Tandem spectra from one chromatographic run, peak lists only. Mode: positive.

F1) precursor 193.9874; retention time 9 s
135.0443[100] 149.0602[48] 165.9873[31] 166.1221[28]

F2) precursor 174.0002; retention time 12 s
116.9663[13] 117.9663[5] 130.9821[9] 131.9535[6] 131.9818[8] 132.0809[5] 144.9976[3] 145.9970[8] 157.9969[4] 159.0134[14] 159.9850[10] 160.0139[100]

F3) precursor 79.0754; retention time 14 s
61.0109[34] 62.0187[8] 62.9901[4] 63.9979[100]

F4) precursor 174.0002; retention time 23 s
116.9663[15] 117.9662[6] 130.9821[8] 131.9534[7] 131.9817[8] 132.0809[5] 144.9978[3] 145.9969[7] 157.9970[5] 159.0134[14] 159.9850[12] 160.0139[100]

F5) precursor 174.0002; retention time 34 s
116.9664[15] 117.9663[5] 130.9821[9] 131.9535[7] 131.9816[8] 132.0810[4] 144.9977[3] 145.9971[7] 157.9969[4] 159.0134[15] 159.9850[11] 160.0139[100]

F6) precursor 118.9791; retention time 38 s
56.9425[4] 72.9373[4] 79.0545[2] 90.9479[8] 91.0544[100] 102.9479[2] 104.9635[11] 108.9584[3] 117.0702[2]

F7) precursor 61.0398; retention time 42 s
61.0109[11] 61.0287[23] 61.0399[100] 61.0651[27] 61.0844[16]

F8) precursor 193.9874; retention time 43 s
76.9350[30] 97.0183[32] 97.1014[35] 108.0988[27] 135.0441[100] 138.1282[29] 147.9695[40] 149.0601[68] 151.9045[29] 162.1009[30] 166.1225[36]

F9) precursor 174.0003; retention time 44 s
116.9664[15] 117.9663[6] 130.9821[9] 131.9535[7] 131.9817[8] 132.0809[5] 144.9977[3] 145.9970[7] 157.9968[4] 159.0134[15] 159.9849[12] 160.0139[100]

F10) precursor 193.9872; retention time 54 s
67.9268[34] 96.0491[36] 124.1121[43] 130.8235[35] 135.0441[100] 149.0598[45] 165.9875[52] 166.1229[53] 176.0703[48] 176.1152[53]

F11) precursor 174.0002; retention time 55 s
116.9663[16] 117.9662[5] 130.9820[9] 131.9534[7] 131.9816[7] 132.0809[4] 144.9976[3] 145.9970[8] 157.9968[4] 159.0134[14] 159.9849[13] 160.0139[100]

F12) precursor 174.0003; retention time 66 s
116.9663[16] 117.9663[5] 130.9820[9] 131.9534[8] 131.9817[9] 132.0809[4] 144.9976[3] 145.9971[8] 157.9981[4] 159.0134[14] 159.9849[13] 160.0139[100]

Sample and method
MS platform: Q Exactive HF
Extract: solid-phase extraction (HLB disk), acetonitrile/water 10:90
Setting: river, Luxembourg monitoring
Material: river surface water
Method: LC-HRMS Q Exactive HF, positive mode
Title: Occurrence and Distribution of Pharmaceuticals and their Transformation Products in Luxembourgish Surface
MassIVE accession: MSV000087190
